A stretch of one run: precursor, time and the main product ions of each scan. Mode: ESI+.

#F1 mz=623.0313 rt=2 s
strong (>30%): 477.988 540.009 558.015 623.032
medium (5-30%): 287.947 289.942 329.955 331.956 351.963 353.957 393.969 413.978 415.970 455.989 457.978 475.987 539.910 541.016

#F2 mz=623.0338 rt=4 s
strong (>30%): 477.988 540.005 558.019 623.031
medium (5-30%): 287.949 289.946 329.955 331.954 351.959 353.957 393.970 413.971 415.973 455.987 457.988 475.989 478.985 541.010

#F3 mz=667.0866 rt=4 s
strong (>30%): 622.034
medium (5-30%): 242.943 357.220 458.000 539.996 581.982 621.921 623.024

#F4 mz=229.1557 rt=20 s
strong (>30%): 142.089 229.157
medium (5-30%): 114.064 116.074 143.090
weak (<5%): 96.082 98.063 112.057 118.071 118.092 124.081 124.926 136.057 141.990 166.098 171.071

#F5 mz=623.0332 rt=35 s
strong (>30%): 477.991 540.005 558.011 623.028
medium (5-30%): 289.942 291.935 309.955 331.954 351.969 353.960 393.971 413.948 413.981 415.975 455.990 475.996 478.982 541.009

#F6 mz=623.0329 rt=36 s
strong (>30%): 477.987 540.005 558.016 623.034
medium (5-30%): 289.944 331.952 333.949 351.961 352.940 391.975 393.965 413.973 415.971 455.991 457.990 475.986 478.981 541.007

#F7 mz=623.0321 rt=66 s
strong (>30%): 477.990 540.006 558.019 623.031
medium (5-30%): 287.945 289.947 331.953 351.956 353.953 393.970 413.969 415.971 455.988 457.980 475.992 541.009
weak (<5%): 373.961 478.977

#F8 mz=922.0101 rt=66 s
strong (>30%): 922.012
medium (5-30%): 241.122
weak (<5%): 340.109

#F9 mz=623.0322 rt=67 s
strong (>30%): 477.987 540.006 558.016 623.030
medium (5-30%): 289.942 331.953 351.959 393.969 413.976 415.973 455.984 457.980 475.994 541.012
weak (<5%): 287.949 353.954 478.989 559.023

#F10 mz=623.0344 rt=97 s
strong (>30%): 477.990 540.007 558.019 623.033
medium (5-30%): 125.993 269.938 289.947 331.955 351.959 391.979 393.971 413.977 415.974 455.985 457.984 475.994 541.009
weak (<5%): 373.958

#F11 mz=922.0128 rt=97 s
strong (>30%): 922.014
weak (<5%): 612.890

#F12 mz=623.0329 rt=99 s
strong (>30%): 477.992 540.005 623.035
medium (5-30%): 289.938 291.938 331.954 351.955 373.956 393.972 413.974 415.975 455.986 457.991 475.996 478.991 541.012 558.015
weak (<5%): 353.956

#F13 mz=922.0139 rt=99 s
strong (>30%): 922.024
medium (5-30%): 286.091
weak (<5%): 219.008 740.128

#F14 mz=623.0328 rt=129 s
strong (>30%): 477.988 540.006 558.018 623.031
medium (5-30%): 269.942 287.949 289.943 290.928 331.953 351.957 353.958 393.970 413.975 415.975 455.990 457.980 475.996 541.012

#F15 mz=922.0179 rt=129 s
strong (>30%): 922.018
weak (<5%): 304.136 400.100 789.997

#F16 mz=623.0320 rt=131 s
strong (>30%): 393.969 477.990 540.006 558.015 623.033
medium (5-30%): 287.951 289.945 290.929 291.937 331.955 351.958 413.975 415.968 455.988 475.990 478.986 541.013
weak (<5%): 353.945

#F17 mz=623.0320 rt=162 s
strong (>30%): 475.995 477.989 540.007 558.015 623.032
medium (5-30%): 287.947 289.941 290.932 331.953 351.961 393.969 395.966 413.978 415.974 455.988 457.985 478.986 541.013

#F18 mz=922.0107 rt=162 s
strong (>30%): 301.074 922.008
medium (5-30%): 301.146 302.075 308.069 677.979
weak (<5%): 227.037 299.117 324.054 484.031 537.095 789.990

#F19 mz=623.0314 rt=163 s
strong (>30%): 477.988 540.005 558.015 623.030
medium (5-30%): 125.993 287.947 289.945 290.928 331.954 351.963 373.965 393.968 413.974 415.976 455.987 457.984 475.996 541.015

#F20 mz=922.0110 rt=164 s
strong (>30%): 922.018
medium (5-30%): 301.077 366.092 431.088
weak (<5%): 215.105 230.056 236.139 302.079 323.076 325.056 336.054 346.031 432.981 449.699 561.165 697.086 779.221 790.033

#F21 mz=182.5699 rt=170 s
strong (>30%): 107.087 148.061 161.053 162.066 163.062 164.070 174.059 175.070 176.073
medium (5-30%): 132.052 160.065 165.081 180.073

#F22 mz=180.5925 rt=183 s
strong (>30%): 149.027 162.062 163.043
medium (5-30%): 105.069 106.065 118.942 121.030 135.047 148.018 162.127 163.067 165.071 175.965

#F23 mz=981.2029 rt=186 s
strong (>30%): 316.180 360.171
medium (5-30%): 317.184 361.177
weak (<5%): 245.112 318.188 362.150 362.180

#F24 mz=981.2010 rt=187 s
strong (>30%): 360.165
medium (5-30%): 242.129 316.180 360.094 361.170 362.002 362.110 362.174 429.098 484.113 514.108
weak (<5%): 681.051 703.029 723.113

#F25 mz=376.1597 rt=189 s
strong (>30%): 300.145 330.160
medium (5-30%): 229.085 231.098 257.110 258.107 272.124 285.105 285.133 301.140 302.162 314.173 315.171 331.149 344.141 348.099 359.139 359.165

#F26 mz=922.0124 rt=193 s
strong (>30%): 922.011
medium (5-30%): 223.063 301.065 424.998 452.087
weak (<5%): 216.103 301.103 301.149 385.157 460.157 487.130

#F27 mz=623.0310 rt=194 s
strong (>30%): 477.986 540.006 558.018 623.034
medium (5-30%): 269.940 289.944 291.936 329.962 331.954 351.954 393.971 413.980 415.974 455.984 457.984 475.997 478.976 541.014

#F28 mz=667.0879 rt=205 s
strong (>30%): 518.287 622.028
medium (5-30%): 126.022 238.069 251.177 269.189 375.264 393.268 393.290 500.274 501.291 536.303 554.271 621.864 621.914 623.039
weak (<5%): 539.982 558.009

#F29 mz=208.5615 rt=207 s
strong (>30%): 190.966
medium (5-30%): 96.039 97.023 107.053 119.030 138.091 165.078 167.052 172.958 187.030 188.059 190.924 193.095 194.900 195.096 198.899 200.127 201.123

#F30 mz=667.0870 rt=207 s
strong (>30%): 622.030
medium (5-30%): 126.026 238.077 248.100 249.167 251.186 269.194 301.126 357.057 375.089 375.274 393.282 411.280 500.281 518.288 536.299 540.006 623.040

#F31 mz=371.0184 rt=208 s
strong (>30%): 248.985 266.995 343.022
medium (5-30%): 194.953 212.965 230.933 230.967 247.927 249.984 250.984 272.003 288.988 307.000 321.095 325.020 344.029 361.042 366.050

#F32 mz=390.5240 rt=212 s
strong (>30%): 149.030 250.941 317.065 329.008 343.017 374.102 374.140 388.111 388.141
medium (5-30%): 102.970 232.929 246.033 249.009 323.079 328.079 328.124 348.144 371.154

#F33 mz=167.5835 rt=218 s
strong (>30%): 135.052 136.062 138.059 148.058 154.065 160.043 161.056 163.066 164.071
medium (5-30%): 102.974 128.051 132.024 136.023 147.035 155.057

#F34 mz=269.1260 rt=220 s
strong (>30%): 241.130 255.114
medium (5-30%): 109.078 126.105 153.070 170.095 197.143 212.099 224.105 225.104 226.109 227.120 240.091 242.130 251.118 252.124 256.117 267.113

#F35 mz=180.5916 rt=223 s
strong (>30%): 163.069
medium (5-30%): 134.062 135.053 136.059 148.057 154.065 161.039 164.071 168.075 173.058 174.045 174.060 175.072

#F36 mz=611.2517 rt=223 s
strong (>30%): 379.295 397.310 398.317 415.311
medium (5-30%): 109.106 131.091 147.122 159.118 225.158 251.178 361.293 380.300 416.325 459.256 460.269 477.262 478.261 570.241

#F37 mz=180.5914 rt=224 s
strong (>30%): 136.059 163.068
medium (5-30%): 109.048 114.038 128.044 134.066 135.051 140.953 148.057 154.022 154.068 155.061 161.029 164.070 174.042 174.061 175.066 176.064

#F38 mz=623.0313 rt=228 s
strong (>30%): 477.991 540.008 558.020 623.034
medium (5-30%): 289.946 291.944 329.955 331.953 351.959 353.956 393.970 413.980 415.970 455.987 457.982 475.995 478.990 541.009

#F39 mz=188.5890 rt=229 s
strong (>30%): 173.077
medium (5-30%): 96.086 109.091 125.114 145.047 174.028 187.086

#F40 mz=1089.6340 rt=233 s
strong (>30%): 238.074 462.266 502.299 520.307 538.320 556.330 574.340 575.342
medium (5-30%): 255.210 266.105 271.206 395.292 480.278 498.285 503.301 521.312 539.318 557.331

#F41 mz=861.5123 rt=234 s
strong (>30%): 502.298 520.308 538.318 556.329 574.340 575.344
medium (5-30%): 238.075 253.196 255.211 266.106 271.205 395.294 503.301 521.311 539.322 557.333 558.332 576.342

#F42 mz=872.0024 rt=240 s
strong (>30%): 471.306 502.298 520.308 538.318 556.330 574.341 596.324
medium (5-30%): 238.074 255.212 266.103 271.207 472.310 503.299 521.313 539.323 557.334 575.344 597.323

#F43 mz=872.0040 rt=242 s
strong (>30%): 238.076 471.306 502.299 520.307 538.320 556.330 574.340 596.323
medium (5-30%): 255.211 271.205 472.309 503.303 521.315 539.327 557.334 575.346 578.311 597.324

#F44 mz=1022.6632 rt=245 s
strong (>30%): 238.076 255.209 502.298 520.311 538.323 556.338 557.333 574.342
medium (5-30%): 253.202 266.104 271.204 377.281 395.293 503.308 504.300 521.319 539.323 575.309

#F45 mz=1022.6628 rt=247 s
strong (>30%): 238.074 255.208 271.212 502.299 503.289 520.308 538.320 556.329 574.344
medium (5-30%): 253.195 266.104 273.224 377.290 395.295 521.315 539.324 557.338 575.346

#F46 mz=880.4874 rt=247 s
strong (>30%): 238.075 255.212 502.299 503.301 520.309 538.316 556.331 574.341 575.345 612.294
medium (5-30%): 266.100 271.205 471.308 521.309 557.339 719.288 737.269 737.307

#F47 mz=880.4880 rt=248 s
strong (>30%): 238.076 255.210 471.308 502.296 503.299 520.307 521.313 538.316 539.323 556.327 574.341 575.342 612.282 719.294 737.312
medium (5-30%): 271.202 557.332 596.322

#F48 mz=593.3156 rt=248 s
strong (>30%): 471.308
medium (5-30%): 238.073 253.195 255.211 271.209 377.289 395.294 413.306 472.305 502.303 520.310 576.271
weak (<5%): 126.023 254.197 396.289 503.297 538.319 574.347

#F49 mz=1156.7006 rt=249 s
strong (>30%): 556.330 574.339 575.343 596.323
medium (5-30%): 471.307 502.300 520.307 538.318 557.334 558.330 576.341 577.343 597.322 919.624 1022.665 1023.664 1044.647 1045.645

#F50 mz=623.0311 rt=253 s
strong (>30%): 477.991 540.005 558.016 623.032
medium (5-30%): 289.944 331.953 351.959 393.971 395.966 413.974 415.975 455.988 457.981 475.993 541.012
weak (<5%): 269.935 333.951 352.944

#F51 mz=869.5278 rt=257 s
strong (>30%): 471.308 502.299 520.308 538.318 556.332 574.340 596.323
medium (5-30%): 238.075 255.211 395.294 472.310 503.298 521.312 539.322 557.333 575.344 578.316 597.323

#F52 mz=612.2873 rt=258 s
strong (>30%): 612.286
medium (5-30%): 594.260
weak (<5%): 251.180 253.198 377.285 379.293 397.289 453.304 471.306 472.303 487.285 502.282 576.262 577.272 594.143 594.196 595.211 595.264

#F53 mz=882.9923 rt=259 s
strong (>30%): 238.075 255.208 471.305 502.296 503.296 520.309 538.322 556.328 557.331 574.344 575.342 596.322 612.283 618.301 737.304
medium (5-30%): 271.206 521.315 597.325

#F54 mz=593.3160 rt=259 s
strong (>30%): 471.307
medium (5-30%): 238.077 253.197 255.212 271.204 395.292 472.311 502.297 520.306 576.265
weak (<5%): 126.023 256.215 377.286 396.295 453.297 503.295 556.328 558.251

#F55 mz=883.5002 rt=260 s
strong (>30%): 238.077 255.211 271.205 471.309 502.297 520.308 538.321 556.330 557.334 574.341 596.326 618.306
medium (5-30%): 472.314 503.298 521.313 575.339 597.323 612.285

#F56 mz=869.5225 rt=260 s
strong (>30%): 471.306 502.297 520.309 538.319 556.330 574.340 596.323 597.325
medium (5-30%): 238.075 255.210 395.295 472.308 503.302 521.308 539.322 557.332 575.343 578.313

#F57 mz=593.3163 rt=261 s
strong (>30%): 471.305
medium (5-30%): 253.197 255.210 271.206 395.297 472.310 502.297 576.265
weak (<5%): 126.026 148.007 238.076 248.100 272.211 377.282 453.299 503.298 520.309 556.326

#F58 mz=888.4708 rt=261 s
strong (>30%): 238.074 315.132 395.296 502.295 520.306 538.317 556.329 574.341 575.348
medium (5-30%): 253.196 255.209 271.204 413.303 471.313 472.314 503.301 521.312 557.337

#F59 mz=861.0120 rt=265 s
strong (>30%): 238.075 502.300 520.308 538.314 556.329 574.339
medium (5-30%): 255.210 266.099 271.208 395.295 471.303 503.301 521.316 539.324 557.333 558.330 575.342 576.344

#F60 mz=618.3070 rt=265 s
strong (>30%): 477.990 540.007 558.012 618.304
medium (5-30%): 282.040 285.952 289.942 331.951 351.958 353.949 393.970 413.976 415.975 455.978 457.978 475.988 612.294
weak (<5%): 290.926

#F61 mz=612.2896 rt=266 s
strong (>30%): 612.286
medium (5-30%): 594.284
weak (<5%): 145.101 148.007 162.027 251.173 255.208 270.197 379.302 471.309 473.305 487.284 540.248 576.238 576.275 594.213 595.273 610.277

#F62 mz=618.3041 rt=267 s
strong (>30%): 475.993 477.992 540.007 558.017 618.306
medium (5-30%): 289.943 331.951 333.952 351.957 373.969 393.972 395.964 413.974 415.977 455.988 457.988 612.281 616.292

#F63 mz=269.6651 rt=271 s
strong (>30%): 126.026 253.194 254.197
medium (5-30%): 157.107 159.119 171.121 173.137 183.123 197.135 199.150 211.150 225.158 227.179 237.162 238.167 239.180 252.183 253.163

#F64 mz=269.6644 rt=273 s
strong (>30%): 114.069 126.026 253.200
medium (5-30%): 108.015 143.087 145.103 147.119 158.104 159.119 171.121 173.136 197.136 199.149 211.152 227.186 239.178 255.203 267.210

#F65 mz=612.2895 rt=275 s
strong (>30%): 612.287
medium (5-30%): 130.055 138.023 162.023 253.191 255.196 255.214 271.202 379.305 381.312 382.324 413.283 431.298 485.324 558.238 571.270 594.223 594.261

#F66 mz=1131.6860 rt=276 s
strong (>30%): 502.297 504.315 505.317 520.308 522.322 538.319 540.336 556.329 574.340 580.329
medium (5-30%): 238.078 521.313 541.335 557.335 558.343 575.341 578.310 596.326

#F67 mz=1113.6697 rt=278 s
strong (>30%): 502.298 520.310 538.319 540.335 556.330 558.344 559.349
medium (5-30%): 238.075 503.302 504.312 521.311 522.321 539.323 541.336 557.335 560.346 578.309 580.325

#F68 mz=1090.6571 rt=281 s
strong (>30%): 238.074 504.313 505.316 522.323 540.333 558.344 559.350
medium (5-30%): 255.214 273.223 379.297 397.310 398.310 415.321 506.311 523.327 541.338 542.343 560.346

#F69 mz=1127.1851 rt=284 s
strong (>30%): 558.345 559.348 580.328
medium (5-30%): 238.075 455.312 504.313 522.324 540.334 541.339 560.348 574.338 581.330 1012.657
weak (<5%): 505.317 523.330 556.327 582.331 1013.652

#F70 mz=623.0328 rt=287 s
strong (>30%): 477.990 540.006 558.016 623.032
medium (5-30%): 289.943 331.954 351.957 353.956 393.970 413.976 415.972 455.989 457.982 475.995 478.988 541.011
weak (<5%): 373.967 559.021

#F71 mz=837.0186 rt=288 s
strong (>30%): 504.313 505.317 522.323 523.327 558.345
medium (5-30%): 238.075 379.300 506.317 524.328 540.334 541.335 559.349
weak (<5%): 255.211 397.311 525.324 542.339 560.349 580.328

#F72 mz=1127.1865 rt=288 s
strong (>30%): 504.314 522.325 540.335 558.345 559.348 580.328 581.333
medium (5-30%): 238.075 505.316 523.326 524.325 541.340 556.333 560.347 574.339 582.327 1115.688 1116.689

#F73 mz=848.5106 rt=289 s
strong (>30%): 504.314 522.324 562.317 580.327 581.332
medium (5-30%): 238.076 379.296 505.317 506.314 523.328 524.327 540.334 541.337 544.307 558.344 559.348 563.322 582.330

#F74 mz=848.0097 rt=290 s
strong (>30%): 504.314 522.323 580.327 581.331
medium (5-30%): 238.075 379.301 505.317 506.316 523.327 524.326 540.333 541.339 544.310 558.346 559.346 562.316 563.320 582.329

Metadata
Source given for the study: animalia
Acquired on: maXis
Preparation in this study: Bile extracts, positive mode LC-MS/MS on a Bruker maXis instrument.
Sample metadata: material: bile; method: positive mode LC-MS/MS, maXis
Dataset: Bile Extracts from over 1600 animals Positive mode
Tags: Bile Acids, Animals, Bile Salts
